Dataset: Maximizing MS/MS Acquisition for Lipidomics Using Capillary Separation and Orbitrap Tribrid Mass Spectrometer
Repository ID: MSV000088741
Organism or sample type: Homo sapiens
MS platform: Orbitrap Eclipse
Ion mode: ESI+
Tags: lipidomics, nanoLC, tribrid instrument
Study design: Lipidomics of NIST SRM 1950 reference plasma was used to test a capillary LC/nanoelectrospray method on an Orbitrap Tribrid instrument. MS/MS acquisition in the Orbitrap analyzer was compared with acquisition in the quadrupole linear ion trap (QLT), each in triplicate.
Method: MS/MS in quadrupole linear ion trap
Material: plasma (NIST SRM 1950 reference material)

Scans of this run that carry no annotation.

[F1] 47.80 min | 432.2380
INTENSE [> 30 %]: 119.0421, 134.9980
MODERATE [10–30 %]: 98.9251, 280.9641, 344.0160, 355.2200, 362.0040
FAINT [≤ 10 %]: 111.0540, 148.8971, 319.1970

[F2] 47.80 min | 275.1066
INTENSE [> 30 %]: 105.0171, 197.1010
MODERATE [10–30 %]: 57.0290, 95.1190, 107.0080, 122.9590, 135.0570, 149.0631, 200.9901, 257.1960

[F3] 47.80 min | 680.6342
INTENSE [> 30 %]: 312.2941, 495.1940, 551.2261, 607.4050, 662.6201
MODERATE [10–30 %]: 430.6920, 472.8600, 514.9720, 556.7980, 557.1110

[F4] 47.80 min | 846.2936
INTENSE [> 30 %]: 184.0270, 221.0470, 225.1520, 239.1410, 286.0650, 299.0930, 369.1111
MODERATE [10–30 %]: 295.1830, 546.8000, 547.4390

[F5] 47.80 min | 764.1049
INTENSE [> 30 %]: 88.0770, 102.1031
MODERATE [10–30 %]: 620.7680
FAINT [≤ 10 %]: 103.1130

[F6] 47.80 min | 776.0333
INTENSE [> 30 %]: 426.8040, 468.8010, 483.8760, 510.9810, 514.8130, 542.8831, 578.9041, 592.0341, 606.0840, 716.1141

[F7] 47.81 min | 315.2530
INTENSE [> 30 %]: 54.9570, 56.9290, 71.0430, 91.0900, 92.0810, 121.1190, 139.0291, 149.0170, 203.1021, 226.0640

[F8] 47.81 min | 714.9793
INTENSE [> 30 %]: 383.8420, 398.6601, 425.7780, 467.9231, 510.0200, 577.8480, 605.1350
MODERATE [10–30 %]: 440.7290, 482.8900, 562.9380

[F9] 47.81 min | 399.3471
INTENSE [> 30 %]: 88.0841, 267.0191, 372.6940
MODERATE [10–30 %]: 56.9421, 128.9841, 199.1110, 249.1950, 276.9890, 277.3331, 356.7791

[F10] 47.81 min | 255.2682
INTENSE [> 30 %]: 54.9230, 56.9850, 68.9690, 71.0560, 82.9710, 97.1180, 98.9630, 114.0331, 171.0460, 199.0071

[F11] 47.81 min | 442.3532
INTENSE [> 30 %]: 88.1030
MODERATE [10–30 %]: 59.0220, 59.9370, 99.0690, 99.8941, 117.1090
FAINT [≤ 10 %]: 352.0210, 352.8300, 353.2340, 357.0531

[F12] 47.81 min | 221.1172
INTENSE [> 30 %]: 72.9401, 74.0001, 91.0601, 92.0650
MODERATE [10–30 %]: 88.1041
FAINT [≤ 10 %]: 56.9150, 87.0150, 138.0311, 162.0181, 166.0280

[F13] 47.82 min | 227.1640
INTENSE [> 30 %]: 54.9361, 83.0711
MODERATE [10–30 %]: 72.9710

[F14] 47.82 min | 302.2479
INTENSE [> 30 %]: 98.9700
MODERATE [10–30 %]: 213.1490
FAINT [≤ 10 %]: 56.9950, 102.0971, 140.9940

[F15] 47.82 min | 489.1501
INTENSE [> 30 %]: 74.0300, 104.9771, 122.9861, 400.9820, 411.2711, 419.0340
MODERATE [10–30 %]: 102.0751, 200.8320, 358.4440, 471.1040

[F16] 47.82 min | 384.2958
INTENSE [> 30 %]: 59.0051, 88.0320, 102.0370, 117.0910, 327.9970, 356.8790
MODERATE [10–30 %]: 56.9120, 111.0480, 123.0500, 184.0800

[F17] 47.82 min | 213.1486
INTENSE [> 30 %]: 54.9861, 56.9950, 68.9810, 99.0260, 111.0160, 141.1431
MODERATE [10–30 %]: 82.9861, 125.9930, 157.0921, 171.0120

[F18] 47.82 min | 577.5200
INTENSE [> 30 %]: 68.9850, 71.0140, 81.0020, 83.0560, 85.0980, 95.0331, 97.0790, 109.1380, 121.0250, 265.3010

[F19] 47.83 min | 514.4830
INTENSE [> 30 %]: 88.1001
MODERATE [10–30 %]: 89.0610
FAINT [≤ 10 %]: 357.9310, 371.9010

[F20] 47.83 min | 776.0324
INTENSE [> 30 %]: 102.1050, 428.7600, 470.7050, 486.4141, 512.8840, 515.9720, 516.7300, 544.9041, 580.8610, 718.3440

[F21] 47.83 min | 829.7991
INTENSE [> 30 %]: 570.5740
MODERATE [10–30 %]: 184.0871, 225.1190, 523.5280
FAINT [≤ 10 %]: 71.0450, 86.0170, 98.9091, 523.9081, 646.5940

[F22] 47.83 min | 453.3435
INTENSE [> 30 %]: 210.1061, 435.3040
MODERATE [10–30 %]: 88.1091, 100.0800, 209.1601, 226.0260, 336.1030
FAINT [≤ 10 %]: 57.0050, 257.0710, 411.2290

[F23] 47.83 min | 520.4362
INTENSE [> 30 %]: 104.0940, 183.9370
MODERATE [10–30 %]: 502.1880
FAINT [≤ 10 %]: 90.9530, 149.1050, 213.0261, 294.0760, 298.9370, 371.1981, 475.4080

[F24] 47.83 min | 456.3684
INTENSE [> 30 %]: 74.0930, 88.0540
MODERATE [10–30 %]: 69.0070, 85.0730, 181.7850, 241.2580, 268.2570, 356.9700, 367.2440, 378.4350

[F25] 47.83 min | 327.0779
INTENSE [> 30 %]: 221.0701, 225.0490, 239.0800
MODERATE [10–30 %]: 98.9920
FAINT [≤ 10 %]: 57.0380, 73.0750, 90.9540, 102.0930, 227.0050, 233.9160

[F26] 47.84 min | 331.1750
INTENSE [> 30 %]: 98.9560
MODERATE [10–30 %]: 80.9800, 95.0641, 228.9300
FAINT [≤ 10 %]: 56.9850, 71.0920, 91.0030, 107.9710, 148.9161, 313.1830

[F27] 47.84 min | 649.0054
INTENSE [> 30 %]: 356.9650, 371.6511, 398.8080, 399.1350, 440.8570, 456.0061, 464.8141, 481.8290, 548.7520, 549.0580

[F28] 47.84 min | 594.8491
INTENSE [> 30 %]: 356.6670, 428.7331, 443.9980, 485.7440
MODERATE [10–30 %]: 399.1510, 400.2391, 440.8191, 510.8870, 512.9230, 524.5881

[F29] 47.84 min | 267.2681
INTENSE [> 30 %]: 56.9900
MODERATE [10–30 %]: 68.9460, 81.1150, 82.9100, 95.0720, 97.0880, 98.9340, 109.0200, 148.9820, 165.1300

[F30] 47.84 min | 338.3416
INTENSE [> 30 %]: 56.9901, 100.0261, 101.0060, 102.0830, 165.0010, 192.8631, 213.1601, 249.2381, 267.2470, 277.1550

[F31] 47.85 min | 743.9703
INTENSE [> 30 %]: 412.7560, 454.8910, 496.7570, 511.9290, 538.9270, 620.9780
MODERATE [10–30 %]: 427.8191, 525.8630, 578.8510, 620.5731

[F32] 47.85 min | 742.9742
INTENSE [> 30 %]: 411.7101, 468.8101, 482.7831, 495.8021, 510.8950, 537.8510, 619.9270
MODERATE [10–30 %]: 184.0660, 454.0350, 620.2761

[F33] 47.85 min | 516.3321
INTENSE [> 30 %]: 102.1100
MODERATE [10–30 %]: 88.0740, 119.0370, 355.2420
FAINT [≤ 10 %]: 89.0121, 327.3681, 481.3990

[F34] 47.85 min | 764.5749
INTENSE [> 30 %]: 103.1001, 142.1050, 508.4190
MODERATE [10–30 %]: 88.0090, 181.1641, 184.1440, 194.9200, 571.6590, 624.5490, 706.6580

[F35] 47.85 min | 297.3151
INTENSE [> 30 %]: 56.9911, 225.0280, 227.0360
MODERATE [10–30 %]: 69.0690, 71.0391, 72.9520, 81.0090, 83.0540, 91.0650, 226.0530

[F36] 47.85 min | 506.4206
INTENSE [> 30 %]: 88.0331

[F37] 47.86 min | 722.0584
INTENSE [> 30 %]: 88.1050
MODERATE [10–30 %]: 83.0840, 583.9010, 597.6210, 660.8880
FAINT [≤ 10 %]: 229.9780, 285.1100, 470.7910, 488.6701, 621.8141

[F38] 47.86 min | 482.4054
INTENSE [> 30 %]: 56.9660, 84.9980, 88.9861, 102.1320, 104.1330, 133.0490, 139.0891, 283.3440, 370.6541, 465.5061

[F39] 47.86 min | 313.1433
INTENSE [> 30 %]: 56.9700, 71.0331, 91.0090, 92.0860, 121.0320, 139.0650, 148.9680, 185.1470, 203.1120, 226.1451

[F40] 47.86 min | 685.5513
INTENSE [> 30 %]: 570.5560
MODERATE [10–30 %]: 72.9770, 225.0250, 356.1111, 358.9110, 360.0850, 430.1100
FAINT [≤ 10 %]: 299.0741, 355.0490, 359.2861

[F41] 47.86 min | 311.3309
INTENSE [> 30 %]: 221.0350, 225.0220, 239.1001
MODERATE [10–30 %]: 72.9431, 91.0980
FAINT [≤ 10 %]: 56.9620, 69.0230, 227.0080

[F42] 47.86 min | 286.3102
INTENSE [> 30 %]: 57.0370
MODERATE [10–30 %]: 83.0610, 96.9810, 99.0160, 110.9360, 125.1181, 145.1361, 153.1750, 241.1530, 244.0250

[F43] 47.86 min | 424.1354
INTENSE [> 30 %]: 99.0970, 353.6771
MODERATE [10–30 %]: 88.9510, 133.0161, 381.7230, 424.1360
FAINT [≤ 10 %]: 88.0940, 352.0020, 353.3221, 354.0661

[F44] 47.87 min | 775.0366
INTENSE [> 30 %]: 314.3500, 315.3360, 509.9480
MODERATE [10–30 %]: 425.7151, 467.7520, 513.8381, 541.9380, 577.8580, 605.0610, 714.9230

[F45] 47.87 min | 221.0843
INTENSE [> 30 %]: 148.9431
MODERATE [10–30 %]: 72.9950, 91.0780, 93.0570
FAINT [≤ 10 %]: 57.0391, 74.9950, 95.0911, 121.0990, 177.0530, 208.9801

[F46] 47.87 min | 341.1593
INTENSE [> 30 %]: 72.9820, 91.0370, 98.9861
MODERATE [10–30 %]: 54.9330, 56.9730, 325.0020
FAINT [≤ 10 %]: 71.0531, 81.0810, 95.0110, 109.0881

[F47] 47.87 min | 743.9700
INTENSE [> 30 %]: 184.1080, 286.2480, 498.8101, 513.7570, 540.8980, 622.9160
MODERATE [10–30 %]: 386.7461, 429.6880, 471.8860, 527.9600

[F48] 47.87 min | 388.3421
INTENSE [> 30 %]: 111.0520, 128.9790, 147.0591
MODERATE [10–30 %]: 70.9960, 101.0030, 355.0290
FAINT [≤ 10 %]: 57.0400, 90.9690, 102.1410, 285.0430

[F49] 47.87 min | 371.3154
INTENSE [> 30 %]: 72.9761, 91.0901, 284.8360, 286.9301
MODERATE [10–30 %]: 129.0110, 269.0521, 285.9041, 355.1560, 356.9780, 359.8480

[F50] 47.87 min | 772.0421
INTENSE [> 30 %]: 221.1071, 225.0740, 239.0920, 295.1541, 299.0590, 368.9850
MODERATE [10–30 %]: 167.0571, 184.1451, 422.8000, 711.8560

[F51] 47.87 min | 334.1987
INTENSE [> 30 %]: 85.1171, 88.0730, 121.0160, 149.0161
MODERATE [10–30 %]: 56.9850, 102.1230, 107.0790, 122.9750, 202.1621, 317.2240

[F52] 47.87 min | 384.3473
INTENSE [> 30 %]: 356.7721
MODERATE [10–30 %]: 58.9880
FAINT [≤ 10 %]: 56.8890, 88.0690, 95.0390, 102.0970, 117.0260, 338.4050

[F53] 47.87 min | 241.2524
INTENSE [> 30 %]: 54.9981, 56.9750, 69.0370, 81.0520, 82.9881, 85.0580, 97.0610, 105.0610, 109.1331, 223.0370

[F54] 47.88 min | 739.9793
INTENSE [> 30 %]: 184.0170, 185.0520, 493.7780, 508.6801, 535.7001, 565.4090, 617.6210
MODERATE [10–30 %]: 102.0780, 259.3170, 616.7531

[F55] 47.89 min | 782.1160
INTENSE [> 30 %]: 184.0410
MODERATE [10–30 %]: 553.0280
FAINT [≤ 10 %]: 86.0640, 510.8651, 525.8870, 585.0731

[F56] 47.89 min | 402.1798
INTENSE [> 30 %]: 99.0100, 221.1071, 221.9140, 224.9690, 226.0811, 239.0571, 240.0670, 296.0550, 300.0440
MODERATE [10–30 %]: 100.0701

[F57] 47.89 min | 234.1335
INTENSE [> 30 %]: 111.0311, 155.0950, 173.0700, 217.0300
MODERATE [10–30 %]: 89.0671, 128.9270, 146.9550, 199.0800
FAINT [≤ 10 %]: 56.9640, 206.0020

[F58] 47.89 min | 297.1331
INTENSE [> 30 %]: 225.0800, 226.9621
MODERATE [10–30 %]: 57.0040, 73.0170, 81.0570, 90.9990, 93.0740, 226.0430, 281.0200, 283.0350

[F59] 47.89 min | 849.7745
INTENSE [> 30 %]: 550.6040, 575.3771, 576.4951, 578.6230
MODERATE [10–30 %]: 95.1261, 184.0620, 549.5070, 551.6321, 575.7010, 577.4980

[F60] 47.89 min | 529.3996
INTENSE [> 30 %]: 104.0820, 184.0661
MODERATE [10–30 %]: 88.0970, 511.4560
FAINT [≤ 10 %]: 284.3310, 511.9401

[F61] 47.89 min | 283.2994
INTENSE [> 30 %]: 88.0760, 142.1160
MODERATE [10–30 %]: 54.9321

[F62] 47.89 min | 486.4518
INTENSE [> 30 %]: 59.0090, 88.1001, 102.1001, 374.8831
MODERATE [10–30 %]: 100.9770, 123.1221, 356.9861, 358.9840, 384.6790, 430.7950

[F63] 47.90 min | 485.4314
INTENSE [> 30 %]: 58.9380, 102.1220
MODERATE [10–30 %]: 88.1060, 202.1680, 357.7620, 373.8810, 401.6750
FAINT [≤ 10 %]: 133.0550, 356.7971, 444.0570

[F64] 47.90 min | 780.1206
INTENSE [> 30 %]: 429.8170, 513.8310, 517.7690, 524.8931, 545.7521, 554.7720, 581.8881, 594.8290, 609.1111, 719.0970

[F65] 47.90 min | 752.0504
INTENSE [> 30 %]: 88.0850, 102.1110
MODERATE [10–30 %]: 392.1460, 425.7290, 467.0891
FAINT [≤ 10 %]: 184.0480, 480.9290, 510.0731, 532.8990, 552.3180

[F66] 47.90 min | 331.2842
INTENSE [> 30 %]: 99.0280
MODERATE [10–30 %]: 56.9221, 72.9161, 91.0321, 91.9970, 176.9130, 228.9431, 271.1581, 313.0600
FAINT [≤ 10 %]: 54.8970

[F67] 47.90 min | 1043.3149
INTENSE [> 30 %]: 357.1190, 384.8530, 399.8720, 426.7540, 469.0070, 483.8451, 511.0260, 525.7660, 552.8060, 553.1520

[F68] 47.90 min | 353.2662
INTENSE [> 30 %]: 57.0200, 69.0030, 82.9961, 97.0851, 99.1320, 111.0491, 123.0620
MODERATE [10–30 %]: 95.0231, 109.1140, 230.1660

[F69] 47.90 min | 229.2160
INTENSE [> 30 %]: 100.1100
MODERATE [10–30 %]: 69.0020, 114.0400, 115.0650
FAINT [≤ 10 %]: 54.9720, 56.9950, 83.0560, 95.0960, 108.0720, 151.0051

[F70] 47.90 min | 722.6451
INTENSE [> 30 %]: 73.9960, 88.0000, 598.5461
MODERATE [10–30 %]: 183.9240, 283.1120, 507.3420, 599.4010, 690.7980, 704.8420, 718.5140

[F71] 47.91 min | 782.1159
INTENSE [> 30 %]: 184.0551
MODERATE [10–30 %]: 88.0740, 185.0610, 554.0530
FAINT [≤ 10 %]: 511.9200, 552.8721, 585.8751, 600.6180

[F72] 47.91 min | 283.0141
INTENSE [> 30 %]: 88.0061, 142.0390
MODERATE [10–30 %]: 54.9761

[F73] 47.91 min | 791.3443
INTENSE [> 30 %]: 184.0490, 315.2950
MODERATE [10–30 %]: 102.0960, 314.2981
FAINT [≤ 10 %]: 120.9170, 327.0780, 549.1750, 733.5391, 775.2100, 775.5410

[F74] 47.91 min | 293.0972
INTENSE [> 30 %]: 101.0680, 122.9570
MODERATE [10–30 %]: 58.9570, 148.9541
FAINT [≤ 10 %]: 56.9821, 71.0431, 137.1130, 196.9910, 233.1890, 275.0991

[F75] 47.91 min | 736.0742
INTENSE [> 30 %]: 74.0041, 425.9640, 513.0001, 551.6480, 551.9821, 552.4120, 657.9300
MODERATE [10–30 %]: 510.2301, 524.8911, 618.7640

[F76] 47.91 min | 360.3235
INTENSE [> 30 %]: 99.0591, 100.0110
MODERATE [10–30 %]: 270.0740
FAINT [≤ 10 %]: 71.0050, 81.0710, 269.1640, 341.3150

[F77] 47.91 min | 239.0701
INTENSE [> 30 %]: 56.9731, 73.0191, 89.0780, 91.0841, 102.0910, 105.0670, 133.1310, 221.0680
MODERATE [10–30 %]: 81.0770, 109.0470

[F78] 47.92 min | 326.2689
INTENSE [> 30 %]: 242.0080
MODERATE [10–30 %]: 58.9090, 71.0820, 87.9890, 121.0070
FAINT [≤ 10 %]: 95.0381, 117.1140, 183.0980, 249.0190, 284.0620

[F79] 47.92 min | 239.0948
INTENSE [> 30 %]: 72.9550, 221.9800
MODERATE [10–30 %]: 45.0381, 56.9621, 91.9630, 95.0630, 123.0940, 180.1351, 184.0290, 197.9420

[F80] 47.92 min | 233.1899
INTENSE [> 30 %]: 56.9060, 58.9740, 81.1060, 173.0231, 176.9971
MODERATE [10–30 %]: 120.9850, 149.1110, 162.9570, 214.8800, 215.2111

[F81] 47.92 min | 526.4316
INTENSE [> 30 %]: 89.1060, 100.0771, 133.0161, 375.9191
MODERATE [10–30 %]: 123.0110, 177.0550, 202.1400, 325.6930, 327.1870, 485.4210

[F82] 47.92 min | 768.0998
INTENSE [> 30 %]: 184.0821, 552.9791
MODERATE [10–30 %]: 88.0941, 101.9990, 384.6560, 424.4430, 511.1760, 526.0440, 585.0820, 627.5880

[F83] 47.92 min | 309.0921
INTENSE [> 30 %]: 58.9880
MODERATE [10–30 %]: 56.9800, 123.0250
FAINT [≤ 10 %]: 99.0700, 116.9530

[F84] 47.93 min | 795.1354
INTENSE [> 30 %]: 102.1001
MODERATE [10–30 %]: 184.0640, 524.9020, 551.8361
FAINT [≤ 10 %]: 122.9600, 483.0141, 509.9230

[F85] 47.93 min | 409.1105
INTENSE [> 30 %]: 229.0290, 270.9961
FAINT [≤ 10 %]: 71.0490, 100.9071, 102.0570, 111.1071, 210.8611, 230.9341, 349.1651, 356.7921

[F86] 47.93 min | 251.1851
INTENSE [> 30 %]: 57.0090, 58.9041, 59.9540, 102.1110, 148.9830, 195.9970, 224.2430, 235.0161
MODERATE [10–30 %]: 149.9661, 207.0290

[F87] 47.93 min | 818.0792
INTENSE [> 30 %]: 184.1451, 442.9191, 468.8210, 483.7950, 484.7950, 525.8831, 526.5840, 553.0150, 584.9960
MODERATE [10–30 %]: 400.4910

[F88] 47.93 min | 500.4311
INTENSE [> 30 %]: 73.9581
FAINT [≤ 10 %]: 117.0461

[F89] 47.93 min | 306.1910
INTENSE [> 30 %]: 88.0640, 99.0311
FAINT [≤ 10 %]: 54.9920, 73.0330, 95.0240, 113.1381, 164.9920, 245.8360, 263.9850

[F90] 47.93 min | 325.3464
INTENSE [> 30 %]: 68.9990, 70.9740, 83.0730, 85.0560, 102.0881, 121.0510, 185.1061, 213.1501, 265.2720, 307.2680

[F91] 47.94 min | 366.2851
INTENSE [> 30 %]: 56.9880, 101.0331, 102.1131
MODERATE [10–30 %]: 69.0210, 81.0480, 97.0581, 109.1450, 115.0240, 308.1920, 348.2460

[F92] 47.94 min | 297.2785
INTENSE [> 30 %]: 56.9791, 227.0220
MODERATE [10–30 %]: 54.9491, 68.9881, 73.0210, 81.0470, 225.0031, 225.9700, 229.0201, 283.0160

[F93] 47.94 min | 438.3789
INTENSE [> 30 %]: 71.0810, 83.0030, 85.0081, 88.0170, 88.9990, 133.0380, 177.0270, 239.0791, 282.8260, 396.0921

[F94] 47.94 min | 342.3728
INTENSE [> 30 %]: 57.0010, 68.9801, 70.9891, 85.0700, 91.0400, 98.9910, 102.0120
MODERATE [10–30 %]: 81.1120, 88.0340, 240.1061

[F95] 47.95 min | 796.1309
INTENSE [> 30 %]: 102.0871
MODERATE [10–30 %]: 184.0460, 552.9090
FAINT [≤ 10 %]: 468.7630, 510.9040, 584.7720, 585.1631

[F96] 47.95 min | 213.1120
INTENSE [> 30 %]: 57.0500, 68.9491, 99.0520, 141.1411, 156.9810
MODERATE [10–30 %]: 83.0780, 87.9970, 96.9810, 109.1231, 126.1210

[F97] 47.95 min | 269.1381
INTENSE [> 30 %]: 54.9090, 56.9751, 99.0421, 100.0090
MODERATE [10–30 %]: 71.0230, 158.0961, 227.8951
FAINT [≤ 10 %]: 68.8780, 83.0350, 109.0690

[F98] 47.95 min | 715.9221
INTENSE [> 30 %]: 356.7940, 384.7550, 426.7940, 441.7411, 468.8850, 483.8270, 510.9790, 542.9780, 578.9401, 606.0360

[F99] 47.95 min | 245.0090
INTENSE [> 30 %]: 54.9320, 83.0000, 83.9620, 99.1261, 145.0960, 161.0180, 162.9850, 245.0060
MODERATE [10–30 %]: 147.0200, 217.1210

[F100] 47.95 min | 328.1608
INTENSE [> 30 %]: 221.0381, 224.9581, 239.0211
MODERATE [10–30 %]: 98.9900
FAINT [≤ 10 %]: 56.9660, 73.0720, 90.9400, 102.0350, 226.9120, 234.1940
